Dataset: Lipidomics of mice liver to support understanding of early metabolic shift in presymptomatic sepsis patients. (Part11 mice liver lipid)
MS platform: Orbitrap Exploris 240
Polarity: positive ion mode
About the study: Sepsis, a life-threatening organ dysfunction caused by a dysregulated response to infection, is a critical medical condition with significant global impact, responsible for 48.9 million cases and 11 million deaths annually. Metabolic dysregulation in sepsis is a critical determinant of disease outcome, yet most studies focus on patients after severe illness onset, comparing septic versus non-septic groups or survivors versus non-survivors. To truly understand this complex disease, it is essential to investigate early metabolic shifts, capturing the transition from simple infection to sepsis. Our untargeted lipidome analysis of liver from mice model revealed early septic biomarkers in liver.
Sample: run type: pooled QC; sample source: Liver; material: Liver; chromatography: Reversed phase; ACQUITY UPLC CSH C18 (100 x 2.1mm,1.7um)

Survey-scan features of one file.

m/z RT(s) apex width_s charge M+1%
771.517 265 3.3e5 5 1 46
667.177 265 2.9e5 5 - -
337.274 265 2.2e5 5 1 26
793.499 265 2.0e5 5 1 42
371.101 267 1.2e6 5 1 30
445.120 267 4.5e5 5 1 36
580.228 267 3.7e5 5 1 54
422.399 269 8.2e5 5 1 28
843.600 270 9.9e5 5 1 55
857.615 270 6.8e5 5 1 54
828.565 270 2.7e5 5 - -
842.579 270 2.7e5 5 - -
806.507 270 2.5e5 4 1 57
827.566 270 2.2e5 4 - -
852.554 272 4.6e5 5 1 53
751.619 272 1.1e6 5 1 49
376.313 272 1.1e6 5 2 54
595.137 273 1.1e6 5 1 58
640.195 273 8.0e5 4 1 64
299.062 274 2.2e5 5 - -
554.442 276 1.6e6 5 1 36
360.363 282 5.1e5 114 - -
445.120 283 1.2e6 6 1 42
580.229 283 6.4e5 3 - -
288.922 283 4.1e5 56 - -
782.187 284 2.0e6 5 1 50
828.554 284 1.8e6 6 1 67
371.101 284 1.1e6 6 1 32
781.187 285 1.8e6 5 - -
803.244 285 1.5e6 5 - -
790.248 285 1.1e6 6 - -
817.260 285 1.0e6 5 - -
225.043 285 6.3e5 5 - -
227.448 285 5.5e5 5 - -
285.010 285 5.4e5 5 - -
778.325 286 1.3e6 6 - -
299.062 286 1.2e6 5 - -
227.452 286 7.9e5 5 - -
359.029 286 5.1e5 6 - -
282.905 286 4.8e5 31 - -
429.089 286 4.6e5 6 - -
223.064 286 3.9e5 6 - -
357.067 286 3.4e5 6 - -
203.086 286 1.9e6 5 - -
778.156 286 1.2e6 5 - -
355.070 286 1.1e6 6 - -
698.498 287 1.3e6 3 - -
791.249 287 9.7e5 6 1 68
288.922 287 5.7e5 30 - -
712.515 288 5.7e5 2 - -
808.585 288 5.2e5 3 1 37
653.442 288 4.3e5 4 - -
838.559 290 6.8e5 6 1 53
552.197 291 1.6e6 5 - -
554.195 291 6.3e5 5 1 29
573.126 291 1.9e5 5 1 43
751.619 292 8.9e5 5 1 50
376.313 292 5.7e5 5 2 56
214.918 293 2.6e5 78 - -
806.569 294 5.6e5 7 1 43
824.579 294 2.2e5 8 1 60
608.465 294 2.2e5 7 1 32
790.211 295 1.3e6 5 1 66
745.154 295 4.2e5 5 1 58
783.110 295 4.1e5 5 1 62
804.225 295 2.8e5 4 1 73
876.604 297 9.3e5 5 1 49
836.199 297 3.3e5 7 1 78
898.587 297 2.3e5 6 1 48
430.653 297 2.0e5 5 3 49
645.476 299 3.3e5 7 2 77
754.538 300 7.0e5 8 1 50
519.139 300 2.4e5 5 1 48
568.457 301 1.8e6 5 1 38
786.507 301 2.6e5 6 1 55
804.554 305 1.9e6 8 1 53
808.585 305 7.8e5 7 1 49
675.544 305 9.2e5 7 1 44
429.373 305 3.0e5 5 1 44
469.365 305 2.3e5 6 - -
788.557 308 1.5e6 7 1 53
762.544 308 3.8e5 8 1 43
535.170 309 2.1e5 5 1 49
778.538 310 1.7e6 6 1 48
700.572 310 2.4e5 5 1 46
900.559 311 1.7e6 5 1 52
905.515 311 3.0e5 6 1 59
883.534 311 2.8e5 6 1 79
921.481 311 1.8e5 6 1 48
623.503 311 2.1e5 5 1 54
678.508 314 2.6e5 9 1 38
686.182 315 8.6e5 5 1 64
714.214 315 1.9e5 5 - -
812.559 315 5.1e5 7 1 56
669.155 315 3.3e5 5 1 64
914.347 315 1.8e5 20 - -
860.609 316 1.8e6 5 1 51
703.214 317 2.0e5 18 - -
882.591 317 1.2e6 5 1 41
804.226 317 1.1e6 5 1 73
783.109 317 8.0e5 5 1 71
767.135 317 6.2e5 6 1 70
818.242 317 4.8e5 5 - -
819.242 317 4.5e5 5 1 76
802.537 317 1.8e5 7 1 46
785.511 318 6.3e5 7 1 52
370.257 318 3.3e5 6 2 50
769.533 318 1.8e5 4 - -
739.514 319 4.2e5 5 1 48
853.498 319 2.8e5 7 1 49
821.508 319 2.8e5 7 1 51
203.086 319 2.5e5 12 - -
203.081 319 2.0e5 8 - -
791.526 319 1.9e5 7 - -
462.147 319 6.2e5 7 1 42
790.558 319 5.1e5 7 1 43
839.511 319 2.6e5 5 1 41
720.532 319 2.2e5 3 - -
445.120 320 3.2e5 10 1 46
773.533 320 3.1e5 5 1 36
926.575 320 2.7e5 7 1 47
837.524 320 2.2e5 5 - -
705.029 321 1.9e5 11 - -
876.552 321 4.4e5 6 1 58
826.537 321 2.6e5 6 1 59
836.522 321 2.4e5 5 - -
830.494 321 2.2e5 7 1 58
426.431 321 1.8e5 5 1 31
704.522 323 4.7e5 13 1 41
762.507 324 5.4e5 6 1 48
258.098 324 1.8e5 77 - -
698.274 324 9.5e5 5 1 66
912.197 324 6.0e5 6 1 75
738.542 324 1.9e5 7 - -
593.158 325 6.5e5 6 1 62
684.454 325 3.4e5 5 1 60
941.229 325 2.1e5 5 1 85
940.229 325 2.0e5 6 - -
726.304 325 1.8e5 5 1 64
712.290 326 1.9e5 6 - -
780.230 326 1.8e5 5 - -
716.229 327 2.4e5 5 1 63
860.609 327 1.9e5 6 1 49
862.574 328 5.4e5 6 1 53
837.620 329 2.3e5 6 1 46
880.584 330 5.6e5 7 1 66
834.528 330 3.1e5 6 1 52
881.515 331 3.9e5 6 1 48
599.504 331 3.6e5 6 1 46
897.481 331 2.2e5 7 1 57
876.560 332 1.9e6 6 1 54
754.538 332 5.8e5 8 1 54
859.533 332 5.3e5 6 1 58
818.241 332 3.8e5 5 1 67
762.180 332 1.1e6 5 1 72
804.226 332 3.6e5 5 1 78
767.136 332 2.3e5 6 1 62
790.211 333 1.0e6 6 1 76
517.903 333 6.5e5 6 2 55
783.110 333 2.4e5 5 1 76
824.579 334 2.1e5 7 1 48
838.595 336 4.9e5 7 1 48
738.506 338 2.0e5 6 1 73
982.508 339 2.7e5 7 1 76
612.199 339 2.6e5 7 - -
954.243 339 2.0e5 5 1 63
770.511 340 8.6e5 6 1 58
912.196 340 8.1e5 7 1 79
788.560 340 5.6e5 8 1 56
940.229 340 4.9e5 6 - -
920.540 340 3.6e5 5 1 56
915.196 340 3.5e5 6 3 91
968.261 340 2.9e5 7 - -
986.531 340 2.1e5 7 1 74
910.509 340 2.0e5 5 - -
704.778 340 1.8e5 4 - -
613.200 340 1.8e5 5 - -
868.525 340 8.7e5 6 1 52
941.230 340 5.3e5 6 1 92
203.086 340 4.2e5 9 - -
726.530 340 3.0e5 5 1 48
765.224 340 2.1e5 8 - -
916.195 340 2.1e5 7 - -
1014.526 340 2.0e5 5 - -
740.551 340 1.7e5 7 - -
808.585 341 1.4e6 7 1 54
625.519 341 3.3e5 6 - -
774.563 341 3.3e5 7 - -
203.081 341 2.2e5 8 - -
754.563 342 5.0e5 5 1 39
885.549 342 4.4e5 7 1 54
907.531 342 3.1e5 7 1 57
434.762 342 2.6e5 7 2 64
528.411 342 2.1e5 39 - -
828.476 342 1.8e5 8 1 70
888.622 342 1.8e5 5 - -
236.168 342 1.7e5 33 - -
902.575 342 1.8e6 7 1 51
806.496 342 7.3e5 7 1 46
698.499 342 4.3e5 5 - -
